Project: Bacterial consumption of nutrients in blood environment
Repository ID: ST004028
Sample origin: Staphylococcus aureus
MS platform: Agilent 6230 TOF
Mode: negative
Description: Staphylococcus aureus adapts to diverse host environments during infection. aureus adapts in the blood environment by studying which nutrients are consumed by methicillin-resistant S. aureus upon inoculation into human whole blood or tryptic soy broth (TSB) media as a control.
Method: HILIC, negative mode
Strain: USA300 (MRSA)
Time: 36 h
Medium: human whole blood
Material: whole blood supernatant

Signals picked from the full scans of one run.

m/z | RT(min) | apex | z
271.983 | 0.70 | 8.7e4 | -
887.491 | 0.70 | 4.8e4 | 1
723.533 | 0.70 | 3.4e4 | 1
203.000 | 0.71 | 6.4e5 | 1
362.966 | 0.71 | 1.8e5 | 1
204.984 | 0.71 | 1.4e5 | 1
647.339 | 0.71 | 1.1e5 | 1
520.167 | 0.71 | 1.0e5 | 1
217.014 | 0.71 | 8.4e4 | -
307.049 | 0.71 | 7.8e4 | 1
273.006 | 0.71 | 4.7e4 | -
344.977 | 0.71 | 3.6e4 | -
498.928 | 0.71 | 3.5e4 | -
187.005 | 0.73 | 1.7e7 | 1
172.990 | 0.73 | 1.4e6 | 1
504.172 | 0.73 | 6.8e5 | 1
245.047 | 0.73 | 2.3e5 | -
397.002 | 0.73 | 2.0e5 | 1
490.156 | 0.73 | 1.6e5 | 1
244.906 | 0.73 | 1.5e5 | 1
199.005 | 0.73 | 1.4e5 | 1
220.942 | 0.73 | 1.0e5 | -
213.015 | 0.73 | 6.5e4 | -
448.108 | 0.73 | 5.6e4 | 1
412.979 | 0.73 | 5.3e4 | 1
246.047 | 0.73 | 3.4e4 | -
1108.009 | 0.75 | 4.8e5 | 1
212.000 | 0.75 | 3.7e5 | -
375.020 | 0.75 | 1.8e5 | 1
392.046 | 0.75 | 1.5e5 | 1
230.012 | 0.75 | 1.2e5 | -
369.171 | 0.75 | 8.5e4 | 1
367.157 | 0.75 | 6.2e4 | 1
498.099 | 0.75 | 5.1e4 | 1
400.015 | 0.75 | 5.1e4 | -
455.245 | 0.75 | 4.9e4 | 1
266.962 | 0.75 | 4.5e4 | -
473.000 | 0.75 | 4.4e4 | -
107.049 | 0.75 | 4.3e4 | -
421.999 | 0.75 | 4.2e4 | 1
1093.992 | 0.75 | 4.1e4 | 1
427.214 | 0.75 | 4.0e4 | -
529.167 | 0.75 | 3.6e4 | 1
512.267 | 0.76 | 1.1e5 | 1
510.252 | 0.76 | 5.2e4 | 1
296.685 | 0.76 | 3.4e4 | -
294.686 | 0.78 | 3.4e4 | -
341.032 | 0.80 | 3.5e4 | -
396.083 | 0.83 | 2.2e5 | 1
252.735 | 0.83 | 4.6e4 | -
290.911 | 0.83 | 4.3e4 | -
288.914 | 0.83 | 4.2e4 | -
250.737 | 0.85 | 6.8e4 | -
224.761 | 0.85 | 4.0e4 | -
485.281 | 0.86 | 8.9e4 | 1
285.706 | 0.86 | 6.1e4 | -
287.703 | 0.86 | 5.6e4 | -
153.017 | 0.86 | 5.3e4 | -
176.901 | 0.88 | 3.1e5 | -
289.993 | 0.88 | 1.8e5 | -
254.879 | 0.88 | 1.5e5 | -
256.876 | 0.88 | 1.2e5 | -
206.787 | 0.88 | 9.8e4 | -
287.995 | 0.88 | 9.4e4 | 1
539.252 | 0.88 | 9.2e4 | 1
291.991 | 0.88 | 8.6e4 | -
260.054 | 0.88 | 7.5e4 | -
204.790 | 0.88 | 6.7e4 | -
222.764 | 0.88 | 5.2e4 | -
208.784 | 0.88 | 4.4e4 | -
252.884 | 0.88 | 3.9e4 | -
182.822 | 0.88 | 3.5e4 | -
178.898 | 0.90 | 3.1e5 | -
241.756 | 0.90 | 1.3e5 | -
999.920 | 0.90 | 1.2e5 | 1
243.754 | 0.90 | 8.4e4 | -
239.759 | 0.90 | 6.7e4 | -
495.303 | 0.90 | 6.4e4 | 1
982.989 | 0.91 | 1.4e5 | 1
132.951 | 0.93 | 6.7e5 | -
161.984 | 0.93 | 3.1e5 | 1
160.840 | 0.93 | 9.3e4 | -
162.837 | 0.93 | 8.4e4 | -
246.042 | 0.93 | 3.7e4 | -
133.951 | 0.93 | 3.6e4 | -
673.400 | 0.95 | 2.6e5 | 1
573.448 | 0.95 | 1.3e5 | -
655.389 | 0.95 | 1.2e5 | 1
671.387 | 0.95 | 9.9e4 | 1
194.934 | 0.95 | 5.2e4 | -
595.492 | 0.96 | 7.7e5 | 1
593.476 | 0.96 | 7.0e5 | 1
539.429 | 0.96 | 5.0e5 | 1
675.413 | 0.96 | 3.9e5 | 1
619.352 | 0.96 | 2.8e5 | 1
591.459 | 0.96 | 2.6e5 | 1
447.344 | 0.96 | 2.5e5 | 1
445.329 | 0.96 | 2.1e5 | 1
547.294 | 0.96 | 2.0e5 | 1
545.280 | 0.96 | 1.9e5 | 1
527.266 | 0.96 | 1.9e5 | 1
567.458 | 0.96 | 1.7e5 | 1
511.393 | 0.96 | 1.7e5 | -
529.277 | 0.96 | 1.6e5 | 1
617.340 | 0.96 | 1.5e5 | 1
503.344 | 0.96 | 1.4e5 | 1
577.478 | 0.96 | 1.4e5 | -
493.382 | 0.96 | 1.3e5 | -
525.256 | 0.96 | 1.3e5 | 1
543.273 | 0.96 | 1.3e5 | 1
461.334 | 0.96 | 1.3e5 | -
573.308 | 0.96 | 1.1e5 | 1
549.301 | 0.96 | 1.1e5 | -
599.326 | 0.96 | 1.1e5 | 1
499.324 | 0.96 | 1.1e5 | 1
657.399 | 0.96 | 1.1e5 | 1
529.358 | 0.96 | 1.1e5 | 1
505.326 | 0.96 | 1.1e5 | -
575.320 | 0.96 | 1.0e5 | 1
601.341 | 0.96 | 1.0e5 | 1
531.286 | 0.96 | 1.0e5 | 1
571.303 | 0.96 | 9.6e4 | -
531.373 | 0.96 | 9.5e4 | -
591.321 | 0.96 | 9.2e4 | -
565.438 | 0.96 | 9.1e4 | -
589.445 | 0.96 | 8.2e4 | 1
603.348 | 0.96 | 7.9e4 | 1
533.380 | 0.96 | 7.7e4 | -
241.978 | 0.96 | 7.5e4 | -
629.427 | 0.96 | 7.5e4 | -
649.393 | 0.96 | 7.4e4 | 1
647.386 | 0.96 | 7.4e4 | 1
637.383 | 0.96 | 7.2e4 | 1
565.298 | 0.96 | 6.9e4 | -
541.263 | 0.96 | 6.6e4 | -
547.426 | 0.96 | 6.5e4 | -
238.885 | 0.96 | 6.5e4 | -
471.208 | 0.96 | 6.5e4 | -
473.212 | 0.96 | 6.1e4 | -
589.312 | 0.96 | 6.1e4 | 1
659.410 | 0.96 | 6.0e4 | 1
459.324 | 0.96 | 6.0e4 | -
545.412 | 0.96 | 6.0e4 | 1
615.331 | 0.96 | 5.3e4 | -
236.888 | 0.96 | 5.2e4 | -
577.398 | 0.96 | 4.9e4 | -
471.316 | 0.96 | 4.9e4 | -
569.287 | 0.96 | 4.9e4 | -
583.324 | 0.96 | 4.7e4 | -
617.461 | 0.96 | 4.7e4 | -
450.358 | 0.96 | 4.6e4 | -
603.427 | 0.96 | 4.5e4 | -
651.413 | 0.96 | 4.5e4 | -
571.434 | 0.96 | 4.4e4 | -
587.431 | 0.96 | 4.3e4 | -
561.407 | 0.96 | 4.0e4 | -
645.376 | 0.96 | 3.7e4 | -
78.918 | 0.98 | 2.0e6 | -
80.916 | 0.98 | 2.0e6 | -
124.923 | 0.98 | 5.9e5 | -
126.921 | 0.98 | 5.9e5 | -
537.413 | 0.98 | 3.8e5 | 1
465.355 | 0.98 | 2.6e5 | 1
463.341 | 0.98 | 2.3e5 | 1
467.369 | 0.98 | 1.9e5 | 1
557.446 | 0.98 | 1.4e5 | -
319.226 | 0.98 | 1.4e5 | -
299.256 | 0.98 | 1.3e5 | -
631.454 | 0.98 | 1.1e5 | 1
254.979 | 0.98 | 1.1e5 | -
489.345 | 0.98 | 1.0e5 | -
439.341 | 0.98 | 1.0e5 | -
254.069 | 0.98 | 9.9e4 | -
270.046 | 0.98 | 9.5e4 | -
549.445 | 0.98 | 8.9e4 | 1
563.292 | 0.98 | 8.9e4 | 1
401.240 | 0.98 | 7.8e4 | -
425.353 | 0.98 | 7.5e4 | -
561.284 | 0.98 | 6.6e4 | -
477.344 | 0.98 | 5.9e4 | -
563.425 | 0.98 | 5.6e4 | -
399.223 | 0.98 | 4.8e4 | -
615.453 | 0.98 | 4.6e4 | -
425.161 | 0.98 | 4.6e4 | -
635.383 | 0.98 | 3.7e4 | -
277.143 | 1.00 | 3.0e6 | 1
302.012 | 1.00 | 1.4e6 | 1
311.168 | 1.00 | 4.5e5 | 1
355.204 | 1.00 | 3.8e5 | -
325.183 | 1.00 | 3.7e5 | 1
335.233 | 1.00 | 3.1e5 | 1
307.202 | 1.00 | 2.7e5 | 1
271.226 | 1.00 | 2.3e5 | -
297.152 | 1.00 | 1.8e5 | -
339.203 | 1.00 | 1.7e5 | 1
399.153 | 1.00 | 1.5e5 | 1
357.204 | 1.00 | 1.5e5 | -
381.196 | 1.00 | 1.3e5 | -
351.153 | 1.00 | 1.2e5 | -
210.930 | 1.00 | 9.3e4 | -
555.294 | 1.00 | 8.4e4 | 1
495.395 | 1.00 | 6.7e4 | -
192.938 | 1.00 | 5.8e4 | -
300.032 | 1.00 | 4.1e4 | -
641.397 | 1.00 | 3.4e4 | -
173.007 | 1.01 | 1.4e7 | 1
129.018 | 1.01 | 1.0e6 | 1
329.151 | 1.01 | 9.1e5 | 1
85.029 | 1.01 | 5.3e5 | 1
375.103 | 1.01 | 2.6e5 | -
111.007 | 1.01 | 1.5e5 | -
285.125 | 1.01 | 1.4e5 | -
351.227 | 1.01 | 9.0e4 | -
253.142 | 1.01 | 6.4e4 | -
212.926 | 1.01 | 4.6e4 | -
258.018 | 1.01 | 4.1e4 | -
135.969 | 1.03 | 9.0e4 | -
114.998 | 1.03 | 4.8e4 | -
219.974 | 1.03 | 4.5e4 | -
240.042 | 1.05 | 3.0e5 | -
244.080 | 1.05 | 2.2e5 | -
262.038 | 1.05 | 2.0e5 | -
237.983 | 1.05 | 1.8e5 | -
365.207 | 1.05 | 1.1e5 | -
179.034 | 1.05 | 7.8e4 | -
294.074 | 1.05 | 7.3e4 | -
178.814 | 1.05 | 5.5e4 | -
178.049 | 1.05 | 4.7e4 | -
214.027 | 1.05 | 4.4e4 | -
288.106 | 1.05 | 3.5e4 | -
201.031 | 1.06 | 7.3e5 | -
157.049 | 1.06 | 5.9e5 | 1
217.026 | 1.06 | 2.7e5 | -
457.235 | 1.06 | 1.8e5 | 1
189.074 | 1.06 | 1.6e5 | -
166.056 | 1.06 | 8.9e4 | -
257.938 | 1.06 | 7.9e4 | -
218.041 | 1.06 | 7.5e4 | -
182.038 | 1.06 | 4.5e4 | -
115.036 | 1.06 | 4.1e4 | -
360.264 | 1.06 | 3.9e4 | -
175.059 | 1.08 | 1.9e6 | -
131.070 | 1.08 | 6.6e5 | 1
167.046 | 1.08 | 6.3e5 | 1
315.118 | 1.08 | 5.9e5 | 1
181.049 | 1.08 | 3.7e5 | -
433.234 | 1.08 | 2.5e5 | 1
180.022 | 1.08 | 1.3e5 | -
219.021 | 1.08 | 1.0e5 | -
229.052 | 1.08 | 9.8e4 | -
145.012 | 1.08 | 7.4e4 | -
409.234 | 1.08 | 7.3e4 | -
435.249 | 1.08 | 7.2e4 | -
159.030 | 1.08 | 6.7e4 | -
145.044 | 1.08 | 3.9e4 | -
205.034 | 1.10 | 8.0e5 | -
103.003 | 1.10 | 7.7e5 | 1
117.054 | 1.10 | 7.5e5 | 1
153.031 | 1.10 | 5.6e5 | 1
149.026 | 1.10 | 2.8e5 | -
185.003 | 1.10 | 2.2e5 | -
188.998 | 1.10 | 2.1e5 | -
59.014 | 1.10 | 1.6e5 | -
503.134 | 1.10 | 1.6e5 | -
131.033 | 1.10 | 1.3e5 | -
117.018 | 1.10 | 1.2e5 | -
215.037 | 1.10 | 8.1e4 | -
207.022 | 1.10 | 7.7e4 | -
140.996 | 1.10 | 7.6e4 | -
87.008 | 1.10 | 5.9e4 | -
142.989 | 1.10 | 3.4e4 | -
379.033 | 1.11 | 4.7e5 | -
405.029 | 1.11 | 1.3e5 | -
206.077 | 1.11 | 4.9e4 | -
349.060 | 1.11 | 4.0e4 | -
421.006 | 1.11 | 3.7e4 | -
191.018 | 1.13 | 7.2e6 | 1
161.044 | 1.13 | 3.6e5 | -
1108.009 | 1.13 | 6.9e4 | 1
535.160 | 1.13 | 3.9e4 | -
147.029 | 1.15 | 7.6e5 | 1
264.053 | 1.15 | 1.1e5 | -
416.132 | 1.15 | 1.1e5 | -
347.143 | 1.15 | 1.0e5 | -
448.305 | 1.15 | 6.4e4 | 1
212.013 | 1.15 | 5.3e4 | -
484.282 | 1.15 | 4.9e4 | -
80.974 | 1.16 | 9.4e6 | 1
197.807 | 1.16 | 1.6e6 | -
195.810 | 1.16 | 1.2e6 | -
199.803 | 1.16 | 8.1e5 | -
124.998 | 1.16 | 4.4e5 | 1
89.023 | 1.16 | 3.4e5 | 1
200.096 | 1.16 | 3.0e5 | -
201.800 | 1.16 | 1.9e5 | -
390.085 | 1.16 | 1.5e5 | 1
134.863 | 1.16 | 1.5e5 | -
132.867 | 1.16 | 1.4e5 | -
305.079 | 1.16 | 1.2e5 | 1
162.837 | 1.16 | 8.4e4 | -
160.840 | 1.16 | 8.2e4 | -
92.927 | 1.16 | 8.1e4 | -
193.814 | 1.16 | 7.7e4 | -
70.946 | 1.16 | 6.4e4 | -
194.057 | 1.16 | 5.8e4 | -
75.008 | 1.16 | 5.5e4 | -
94.924 | 1.16 | 5.4e4 | -
72.943 | 1.16 | 5.0e4 | -
376.072 | 1.16 | 4.8e4 | -
198.807 | 1.16 | 4.1e4 | -
63.992 | 1.16 | 3.6e4 | -
158.079 | 1.16 | 3.4e4 | -
61.988 | 1.18 | 4.7e6 | -
955.972 | 1.18 | 1.2e6 | 1
174.038 | 1.18 | 2.9e5 | -
188.054 | 1.18 | 2.4e5 | -
195.032 | 1.18 | 1.8e5 | -
133.049 | 1.18 | 1.6e5 | 1
238.047 | 1.18 | 1.6e5 | -
175.980 | 1.18 | 1.0e5 | -
203.076 | 1.18 | 6.5e4 | -
160.002 | 1.18 | 4.6e4 | -
245.050 | 1.18 | 4.3e4 | -
172.841 | 1.18 | 3.8e4 | -
362.062 | 1.18 | 3.4e4 | -
147.064 | 1.20 | 7.2e5 | 1
254.077 | 1.20 | 2.4e5 | -
495.302 | 1.20 | 6.1e4 | 1
406.118 | 1.20 | 3.4e4 | -
183.041 | 1.21 | 7.2e5 | 1
119.034 | 1.21 | 3.7e5 | 1
105.018 | 1.21 | 1.3e5 | -
256.075 | 1.21 | 7.8e4 | -
210.059 | 1.21 | 6.8e4 | -
204.038 | 1.21 | 5.0e4 | -
182.029 | 1.21 | 4.0e4 | -
295.133 | 1.21 | 3.8e4 | 1
153.867 | 1.21 | 3.6e4 | -
261.058 | 1.21 | 3.4e4 | -
149.007 | 1.23 | 2.1e5 | -
157.009 | 1.23 | 4.9e4 | -
267.105 | 1.23 | 4.1e4 | -
355.089 | 1.25 | 3.8e4 | -
223.044 | 1.25 | 3.7e4 | -
338.107 | 1.25 | 3.5e4 | -
177.038 | 1.26 | 4.1e5 | 1
149.042 | 1.26 | 2.9e5 | -
376.162 | 1.26 | 5.7e4 | 1
354.137 | 1.26 | 5.2e4 | -
370.160 | 1.26 | 4.9e4 | 1
283.998 | 1.26 | 4.7e4 | -
144.922 | 1.26 | 4.7e4 | -
282.001 | 1.26 | 4.5e4 | -
135.029 | 1.28 | 8.4e5 | 1
313.076 | 1.28 | 9.4e4 | 1
298.029 | 1.28 | 4.3e4 | -
300.029 | 1.28 | 3.8e4 | -
271.065 | 1.30 | 1.1e5 | 1
228.984 | 1.30 | 8.6e4 | -
214.955 | 1.30 | 6.9e4 | -
216.953 | 1.30 | 6.6e4 | -
285.081 | 1.30 | 6.3e4 | -
256.965 | 1.30 | 4.1e4 | -
134.891 | 1.31 | 2.2e5 | 1
190.018 | 1.31 | 1.3e5 | -
209.029 | 1.31 | 1.1e5 | -
179.054 | 1.31 | 1.1e5 | -
359.048 | 1.31 | 7.8e4 | -
165.040 | 1.31 | 6.8e4 | -
257.076 | 1.31 | 6.1e4 | -
323.040 | 1.31 | 3.6e4 | -
164.010 | 1.33 | 2.2e5 | -
128.034 | 1.33 | 1.9e5 | -
166.011 | 1.33 | 7.9e4 | -
243.059 | 1.33 | 4.4e4 | -
129.023 | 1.33 | 3.7e4 | -
287.994 | 1.35 | 7.3e4 | -
275.015 | 1.35 | 4.9e4 | -
384.941 | 1.35 | 3.8e4 | -
94.924 | 1.35 | 3.7e4 | -
226.011 | 1.36 | 7.3e4 | -
266.739 | 1.36 | 7.1e4 | -
268.737 | 1.36 | 6.9e4 | -
138.975 | 1.36 | 5.0e4 | -
454.121 | 1.36 | 4.0e4 | -
967.031 | 1.36 | 3.6e4 | -
480.118 | 1.36 | 3.5e4 | -
212.021 | 1.36 | 3.5e4 | -
607.264 | 1.38 | 5.6e4 | -
375.120 | 1.38 | 4.9e4 | -
222.788 | 1.38 | 3.9e4 | -
309.998 | 1.38 | 3.6e4 | -
214.781 | 1.40 | 1.1e5 | -
216.779 | 1.40 | 1.0e5 | -
218.776 | 1.40 | 5.9e4 | -
212.784 | 1.40 | 5.0e4 | -
170.832 | 1.41 | 2.6e6 | 1
168.835 | 1.41 | 1.7e6 | -
174.827 | 1.41 | 1.0e6 | -
232.832 | 1.41 | 4.4e5 | 1
